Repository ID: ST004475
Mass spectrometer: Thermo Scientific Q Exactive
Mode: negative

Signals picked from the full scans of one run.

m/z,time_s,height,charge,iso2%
267.091,229,1.7e4,-,-
403.264,229,1.6e4,-,-
182.921,229,1.6e4,-,-
110.976,229,1.7e4,-,-
146.021,231,1.8e4,-,-
216.880,231,2.8e4,-,-
519.348,231,2.1e4,-,-
269.249,231,1.9e4,-,-
172.142,231,1.6e4,-,-
431.393,231,1.6e4,-,-
327.181,231,1.5e4,-,-
294.179,231,1.5e4,-,-
186.085,231,1.5e4,-,-
345.192,231,1.4e4,-,-
247.892,231,1.4e4,-,-
205.160,232,4.2e4,-,-
144.111,232,1.9e4,-,-
139.023,232,1.4e4,-,-
289.087,233,1.8e4,-,-
155.063,233,1.4e4,-,-
156.998,234,4.4e4,-,-
121.039,234,2.5e4,-,-
152.043,234,1.5e4,-,-
220.991,235,2.1e4,-,-
154.940,235,1.4e4,-,-
359.171,236,1.4e4,-,-
87.045,236,9.9e4,-,-
298.156,236,2.1e4,-,-
430.390,237,4.4e4,-,-
182.922,237,1.8e4,-,-
151.076,237,1.4e4,-,-
258.987,238,1.9e4,-,-
115.007,239,2.3e4,-,-
121.014,239,1.4e4,-,-
197.014,240,1.9e4,-,-
139.023,240,1.9e4,-,-
112.004,240,1.7e4,-,-
141.042,240,1.4e4,-,-
121.073,241,4.2e4,-,-
431.393,241,1.4e4,-,-
180.038,241,1.5e4,-,-
165.092,242,1.4e4,-,-
182.921,242,2.3e4,-,-
154.087,242,1.5e4,-,-
141.035,243,2.1e4,-,-
126.936,243,1.7e4,-,-
269.139,244,1.5e4,-,-
83.049,244,4.3e4,-,-
86.025,244,2.6e4,-,-
235.974,244,1.6e4,-,-
86.025,246,4.2e4,-,-
200.174,246,2.3e4,-,-
72.009,247,2.6e4,-,-
83.001,247,4.2e4,-,-
119.077,247,2.9e4,-,-
121.039,247,2.6e4,-,-
74.033,247,1.6e4,-,-
176.984,249,5.2e4,-,-
117.929,249,1.8e4,-,-
215.838,249,1.6e4,-,-
392.938,249,1.5e4,-,-
156.075,249,1.4e4,-,-
295.264,250,1.8e4,-,-
201.020,250,1.5e4,-,-
331.959,250,1.6e4,-,-
167.016,251,1.0e5,-,-
182.922,251,4.2e4,-,-
253.079,251,2.5e4,-,-
83.050,251,2.3e4,-,-
201.983,251,2.3e4,-,-
151.076,251,1.5e4,-,-
245.984,251,1.5e4,-,-
152.043,251,1.5e4,-,-
118.993,252,3.6e4,-,-
108.022,252,1.6e4,-,-
83.050,252,1.8e4,-,-
142.925,252,1.5e4,-,-
162.020,252,1.4e4,-,-
159.939,253,5.6e4,-,-
172.958,253,3.7e4,-,-
434.948,253,1.8e4,-,-
161.936,254,1.9e4,-,-
191.035,254,1.7e4,-,-
119.076,254,3.4e4,-,-
147.023,254,2.1e4,-,-
183.984,254,1.8e4,-,-
184.919,255,1.7e4,-,-
148.906,255,5.9e4,-,-
156.912,255,1.6e4,-,-
107.994,255,1.5e4,-,-
203.930,256,2.0e4,-,-
224.803,256,1.5e4,-,-
181.917,257,1.9e4,-,-
217.072,257,1.7e4,-,-
86.025,257,3.0e4,-,-
150.026,257,2.8e4,-,-
147.963,257,1.4e4,-,-
133.031,257,1.4e4,-,-
125.043,258,2.0e4,-,-
522.322,258,1.7e4,-,-
154.947,258,1.6e4,-,-
130.017,258,2.6e4,-,-
219.027,259,2.9e4,-,-
161.885,259,2.2e4,-,-
131.014,260,3.5e4,-,-
218.031,260,3.4e4,-,-
119.976,260,3.0e4,-,-
193.031,260,2.3e4,-,-
148.970,260,2.7e4,-,-
175.020,260,1.9e4,-,-
111.082,260,1.7e4,-,-
129.006,260,1.6e4,-,-
484.240,260,1.5e4,-,-
215.051,261,1.6e5,-,-
135.971,261,9.8e4,-,-
159.887,261,9.0e4,-,-
203.093,261,7.7e4,-,-
145.971,261,5.7e4,-,-
375.202,261,4.8e4,-,-
200.023,261,4.3e4,-,-
180.034,261,3.6e4,-,-
426.198,261,3.0e4,-,-
357.192,261,2.9e4,-,-
140.036,261,2.8e4,-,-
327.181,261,2.5e4,-,-
259.155,261,2.4e4,-,-
121.014,261,2.4e4,-,-
263.150,261,2.4e4,-,-
180.038,261,2.3e4,-,-
174.024,261,2.1e4,-,-
152.919,261,2.1e4,-,-
87.003,261,2.0e4,-,-
126.953,261,1.9e4,-,-
363.166,261,1.8e4,-,-
285.134,261,1.8e4,-,-
234.150,261,1.8e4,-,-
477.270,261,1.7e4,-,-
199.061,261,1.6e4,-,-
205.108,261,1.5e4,-,-
112.004,261,1.5e4,-,-
163.024,262,1.0e5,-,-
137.991,262,6.1e4,-,-
105.955,262,4.1e4,-,-
139.015,262,4.0e4,-,-
133.992,262,3.9e4,-,-
230.103,262,3.7e4,-,-
163.988,262,3.6e4,-,-
307.140,262,3.5e4,-,-
368.156,262,3.4e4,-,-
223.045,262,3.3e4,-,-
161.885,262,3.2e4,-,-
180.041,262,3.1e4,-,-
421.244,262,2.9e4,-,-
102.056,262,2.9e4,-,-
105.052,262,2.8e4,-,-
269.139,262,2.8e4,-,-
165.067,262,2.7e4,-,-
433.244,262,2.7e4,-,-
319.176,262,2.7e4,-,-
301.129,262,2.5e4,-,-
224.166,262,2.4e4,-,-
245.139,262,2.4e4,-,-
346.260,262,2.4e4,-,-
127.051,262,2.1e4,-,-
377.218,262,2.0e4,-,-
236.096,262,1.9e4,-,-
109.066,262,1.8e4,-,-
122.037,262,1.8e4,-,-
156.067,262,1.8e4,-,-
313.165,262,1.7e4,-,-
89.051,262,1.5e4,-,-
361.187,262,4.8e4,-,-
329.161,262,2.8e4,-,-
331.140,262,2.7e4,-,-
156.075,262,2.6e4,-,-
154.051,262,2.4e4,-,-
121.066,262,2.1e4,-,-
403.198,262,2.1e4,-,-
164.072,262,1.8e4,-,-
277.129,263,9.9e4,-,-
317.161,263,9.0e4,-,-
217.108,263,8.8e4,-,-
363.203,263,8.3e4,-,-
289.129,263,5.6e4,-,-
347.171,263,5.4e4,-,-
321.156,263,5.3e4,-,-
345.192,263,4.3e4,-,-
419.229,263,3.7e4,-,-
195.077,263,3.6e4,-,-
319.140,263,3.4e4,-,-
271.119,263,3.1e4,-,-
391.198,263,3.1e4,-,-
197.049,263,3.0e4,-,-
196.011,263,3.0e4,-,-
287.150,263,2.8e4,-,-
352.213,263,2.8e4,-,-
196.025,263,2.7e4,-,-
373.187,263,2.6e4,-,-
219.124,263,2.5e4,-,-
437.239,263,2.4e4,-,-
283.155,263,2.3e4,-,-
213.113,263,2.3e4,-,-
267.091,263,2.3e4,-,-
408.188,263,2.1e4,-,-
185.057,263,2.1e4,-,-
215.015,263,2.1e4,-,-
343.176,263,2.0e4,-,-
110.976,263,2.0e4,-,-
377.182,263,1.8e4,-,-
361.223,263,1.6e4,-,-
469.029,263,1.5e4,-,-
177.077,263,1.3e5,-,-
305.161,263,9.6e4,-,-
231.087,263,8.7e4,-,-
161.082,263,8.0e4,-,-
101.981,263,7.5e4,-,-
241.108,263,6.8e4,-,-
333.156,263,5.8e4,-,-
331.176,263,5.2e4,-,-
301.166,263,5.2e4,-,-
137.061,263,4.7e4,-,-
335.171,263,4.7e4,-,-
379.197,263,4.6e4,-,-
275.150,263,4.5e4,-,-
199.009,263,4.4e4,-,-
303.145,263,3.9e4,-,-
153.092,263,3.2e4,-,-
321.192,263,3.1e4,-,-
387.203,263,3.0e4,-,-
225.113,263,2.9e4,-,-
307.078,263,2.8e4,-,-
162.028,263,2.7e4,-,-
195.103,263,2.7e4,-,-
345.156,263,2.7e4,-,-
380.156,263,2.6e4,-,-
303.181,263,2.6e4,-,-
403.234,263,2.5e4,-,-
216.055,263,2.5e4,-,-
349.187,263,2.5e4,-,-
235.119,263,2.4e4,-,-
333.192,263,2.4e4,-,-
359.171,263,2.4e4,-,-
417.213,263,2.4e4,-,-
151.076,263,2.4e4,-,-
289.166,263,2.3e4,-,-
389.218,263,2.2e4,-,-
227.129,263,2.2e4,-,-
124.040,263,2.1e4,-,-
152.072,263,2.1e4,-,-
186.077,263,2.1e4,-,-
289.087,263,2.1e4,-,-
401.218,263,2.1e4,-,-
221.155,263,2.1e4,-,-
424.183,263,2.0e4,-,-
415.234,263,1.6e4,-,-
147.066,264,5.6e4,-,-
291.145,264,5.6e4,-,-
150.921,264,5.3e4,-,-
299.150,264,4.9e4,-,-
185.093,264,3.5e4,-,-
460.330,264,3.3e4,-,-
405.213,264,2.9e4,-,-
121.039,264,2.8e4,-,-
393.213,264,2.5e4,-,-
123.035,264,2.5e4,-,-
315.181,264,2.5e4,-,-
200.093,264,2.3e4,-,-
359.208,264,2.1e4,-,-
442.193,264,2.0e4,-,-
239.129,264,2.0e4,-,-
438.198,264,2.0e4,-,-
229.144,264,1.9e4,-,-
180.030,264,1.9e4,-,-
129.976,264,1.9e4,-,-
244.119,264,1.8e4,-,-
137.028,264,1.8e4,-,-
287.114,264,1.8e4,-,-
198.954,265,5.2e4,-,-
120.017,265,4.4e4,-,-
95.050,265,4.3e4,-,-
107.022,265,2.5e4,-,-
355.188,265,1.9e4,-,-
129.006,265,1.8e4,-,-
88.015,265,1.7e4,-,-
183.037,265,7.6e4,-,-
85.004,265,5.1e4,-,-
163.046,265,3.5e4,-,-
104.983,265,2.8e4,-,-
217.072,265,1.9e4,-,-
183.984,266,2.0e4,-,-
192.035,266,1.7e4,-,-
103.025,266,1.1e5,-,-
112.004,266,1.7e4,-,-
484.240,266,1.5e4,-,-
151.023,267,5.6e4,-,-
235.119,267,2.0e4,-,-
304.086,267,1.8e4,-,-
139.023,267,1.7e4,-,-
182.893,268,2.2e4,-,-
180.067,268,2.0e4,-,-
427.018,268,1.5e4,-,-
148.906,268,9.1e4,-,-
105.955,268,4.2e4,-,-
83.001,268,2.3e4,-,-
288.008,268,2.0e4,-,-
522.322,268,1.9e4,-,-
154.943,268,1.7e4,-,-
176.083,269,2.3e4,-,-
237.975,269,2.2e4,-,-
161.885,269,2.2e4,-,-
115.021,269,2.1e4,-,-
140.964,269,1.5e5,-,-
105.955,270,4.9e4,-,-
402.359,270,1.9e4,-,-
119.077,271,3.9e4,-,-
150.026,271,3.0e4,-,-
85.974,271,2.3e4,-,-
418.326,271,2.2e4,-,-
161.885,271,1.9e4,-,-
492.990,271,1.8e4,-,-
331.959,271,2.4e4,-,-
202.029,271,1.5e4,-,-
203.033,272,1.7e4,-,-
469.029,272,1.6e4,-,-
120.989,272,1.4e4,-,-
140.962,273,1.1e5,-,-
118.994,273,2.5e4,-,-
162.020,274,1.7e4,-,-
182.922,274,7.6e4,-,-
258.987,274,1.8e4,-,-
191.056,274,1.7e4,-,-
219.007,274,1.7e4,-,-
166.020,274,1.5e4,-,-
204.970,275,1.3e5,-,-
201.983,275,2.5e4,-,-
215.838,275,2.2e4,-,-
253.144,275,1.6e4,-,-
215.129,275,1.4e4,-,-
123.036,276,2.9e4,-,-
237.971,276,1.6e4,-,-
112.015,276,1.5e4,-,-
144.111,277,1.5e4,-,-
83.050,277,3.1e4,-,-
160.954,277,1.8e4,-,-
117.929,277,1.7e4,-,-
338.999,278,2.0e4,-,-
139.051,278,1.6e4,-,-
172.142,278,1.6e4,-,-
118.993,279,4.1e4,-,-
144.992,279,2.0e4,-,-
344.958,279,1.7e4,-,-
450.980,279,1.6e4,-,-
180.041,279,1.6e4,-,-
167.016,279,1.0e5,-,-
137.905,279,1.9e4,-,-
427.019,279,1.9e4,-,-
197.049,279,1.4e4,-,-
94.005,280,1.9e4,-,-
87.003,280,1.9e4,-,-
97.041,280,1.7e4,-,-
158.090,280,1.5e4,-,-
245.895,280,3.1e4,-,-
318.974,280,2.3e4,-,-
480.985,280,1.9e4,-,-
119.062,280,1.4e4,-,-
178.815,281,1.6e4,-,-
150.921,281,1.6e4,-,-
243.899,282,7.8e4,-,-
381.009,282,2.0e4,-,-
146.021,282,1.7e4,-,-
112.004,282,1.5e4,-,-
92.034,283,1.7e4,-,-
226.801,283,1.5e4,-,-
83.001,283,4.4e4,-,-
434.949,283,2.1e4,-,-
202.029,283,1.7e4,-,-
313.910,286,2.1e4,-,-
298.156,286,1.6e4,-,-
191.056,287,1.4e4,-,-
302.948,288,1.6e4,-,-
205.072,288,1.5e4,-,-
392.938,288,1.4e4,-,-
295.264,288,1.6e4,-,-
106.025,289,2.0e4,-,-
147.030,289,1.5e4,-,-
215.129,290,1.8e4,-,-
96.977,290,1.5e4,-,-
158.090,291,1.7e4,-,-
144.975,291,4.6e4,-,-
131.014,291,1.5e4,-,-
88.998,291,1.4e4,-,-
93.009,292,2.4e4,-,-
83.050,292,2.2e4,-,-
176.083,292,1.9e4,-,-
158.956,292,1.8e4,-,-
150.026,293,2.0e4,-,-
133.992,293,1.9e4,-,-
356.904,293,1.7e4,-,-
129.006,293,1.6e4,-,-
92.034,293,1.4e4,-,-
